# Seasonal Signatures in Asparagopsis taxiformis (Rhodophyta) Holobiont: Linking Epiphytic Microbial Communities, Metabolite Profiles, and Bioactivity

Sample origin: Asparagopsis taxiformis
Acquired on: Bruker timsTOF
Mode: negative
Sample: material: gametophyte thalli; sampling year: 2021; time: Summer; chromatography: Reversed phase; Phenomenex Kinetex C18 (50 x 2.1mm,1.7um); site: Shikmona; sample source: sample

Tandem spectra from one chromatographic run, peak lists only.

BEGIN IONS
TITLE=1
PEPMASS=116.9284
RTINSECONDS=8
100.9258 39
116.9283 100
END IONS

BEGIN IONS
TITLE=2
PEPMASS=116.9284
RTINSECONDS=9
100.9264 100
END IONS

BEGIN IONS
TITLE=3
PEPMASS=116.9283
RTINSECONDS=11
100.9260 100
END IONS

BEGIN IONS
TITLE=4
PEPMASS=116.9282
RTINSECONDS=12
100.9270 58
116.9287 100
END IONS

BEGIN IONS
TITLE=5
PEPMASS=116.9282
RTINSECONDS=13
116.9279 100
END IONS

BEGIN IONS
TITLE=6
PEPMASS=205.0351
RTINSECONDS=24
143.0350 100
END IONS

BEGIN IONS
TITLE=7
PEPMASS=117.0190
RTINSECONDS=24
100.9256 100
END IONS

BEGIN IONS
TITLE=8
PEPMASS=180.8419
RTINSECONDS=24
179.8453 13
180.8436 100
END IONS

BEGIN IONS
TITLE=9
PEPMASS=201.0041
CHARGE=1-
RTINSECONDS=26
103.0039 100
END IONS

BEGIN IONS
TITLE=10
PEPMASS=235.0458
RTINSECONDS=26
115.0370 100
END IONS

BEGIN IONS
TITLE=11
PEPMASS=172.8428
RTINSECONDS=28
128.8934 100
157.9673 13
172.8423 76
END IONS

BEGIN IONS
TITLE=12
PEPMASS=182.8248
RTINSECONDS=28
182.8241 100
END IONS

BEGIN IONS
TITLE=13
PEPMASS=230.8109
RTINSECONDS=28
126.9055 100
230.8116 25
END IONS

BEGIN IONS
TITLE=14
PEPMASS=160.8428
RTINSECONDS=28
158.9555 80
160.8444 100
END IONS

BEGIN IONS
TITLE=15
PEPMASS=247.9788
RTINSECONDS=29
126.9043 100
145.0120 8
END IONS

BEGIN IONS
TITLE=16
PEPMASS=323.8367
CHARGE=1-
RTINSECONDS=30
106.9818 5
116.9299 6
116.9839 6
124.0078 10
125.0255 7
126.9050 100
133.9921 7
159.0100 6
172.8435 8
182.8244 8
184.8207 7
194.9726 8
202.8979 7
218.8306 15
220.8315 9
220.9078 5
323.8344 5
END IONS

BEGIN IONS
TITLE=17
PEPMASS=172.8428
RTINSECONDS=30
126.0567 8
128.8933 73
128.9596 5
156.9570 12
157.9474 7
157.9711 8
172.8433 100
END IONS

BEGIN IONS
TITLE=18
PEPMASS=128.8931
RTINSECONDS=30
126.9047 100
END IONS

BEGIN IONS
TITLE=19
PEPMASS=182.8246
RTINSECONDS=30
118.0294 24
149.9865 41
182.8251 100
END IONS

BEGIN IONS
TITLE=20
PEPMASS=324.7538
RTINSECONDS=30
124.0073 22
126.9050 100
133.9905 9
148.9248 8
152.0336 4
160.9647 5
164.9283 4
172.8449 7
174.8416 13
184.8229 17
198.9709 6
200.9674 4
202.5557 5
216.8314 6
218.8317 9
218.9962 5
220.9064 8
222.9080 10
224.0206 4
240.9621 5
244.9129 5
251.1698 5
255.9648 4
280.9313 5
304.8020 7
321.8373 18
322.8179 4
323.1108 5
END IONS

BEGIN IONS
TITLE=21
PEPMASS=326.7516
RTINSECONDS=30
104.9738 6
126.9043 100
132.9683 6
133.9937 10
147.0324 8
150.0509 6
150.9218 6
172.8395 7
176.9606 9
END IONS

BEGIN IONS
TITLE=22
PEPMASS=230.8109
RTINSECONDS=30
103.9803 9
126.9051 100
215.1160 9
230.8111 45
END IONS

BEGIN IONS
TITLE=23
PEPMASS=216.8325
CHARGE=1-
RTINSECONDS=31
172.8427 100
173.8455 1
174.8412 7
END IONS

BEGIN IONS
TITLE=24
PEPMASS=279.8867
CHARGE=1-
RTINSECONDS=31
108.0243 15
124.0062 26
126.9059 60
133.9890 34
136.0773 21
172.8428 97
174.8399 100
177.0534 17
200.8373 17
208.0710 20
216.8295 26
218.8310 26
END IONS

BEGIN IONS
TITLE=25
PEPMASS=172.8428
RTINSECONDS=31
126.8933 8
128.8935 100
157.9690 7
172.8430 47
END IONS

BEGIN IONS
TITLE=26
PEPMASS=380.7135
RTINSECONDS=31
126.9047 100
380.7144 11
END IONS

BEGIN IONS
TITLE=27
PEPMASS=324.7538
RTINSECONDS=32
115.6254 6
122.8242 5
124.0075 14
126.9050 100
127.0007 6
133.9904 14
135.0804 5
160.9650 19
170.8446 7
172.8434 11
173.6026 5
174.8356 6
181.1561 5
184.8191 6
195.0323 6
208.0303 5
213.0480 7
216.8333 5
218.8301 16
220.9076 4
222.0767 5
228.8327 11
242.9332 5
243.0777 4
245.0517 5
280.9328 9
306.8037 8
321.8412 11
END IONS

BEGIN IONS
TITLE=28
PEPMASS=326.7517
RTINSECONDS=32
117.0211 10
124.0063 11
126.9041 100
133.9927 25
149.9846 12
174.8334 11
END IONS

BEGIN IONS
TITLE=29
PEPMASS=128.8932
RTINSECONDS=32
126.9047 100
END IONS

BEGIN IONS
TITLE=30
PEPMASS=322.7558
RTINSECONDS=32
124.0057 27
126.9044 100
133.9878 11
153.0583 9
153.0899 9
159.0253 9
160.9623 15
172.8431 23
174.8387 10
182.8260 10
184.8221 25
187.1097 8
198.9576 11
202.8986 8
206.0157 9
214.8375 9
216.8334 17
218.8302 11
220.8340 11
238.9168 10
244.9173 12
280.9345 10
321.0186 11
END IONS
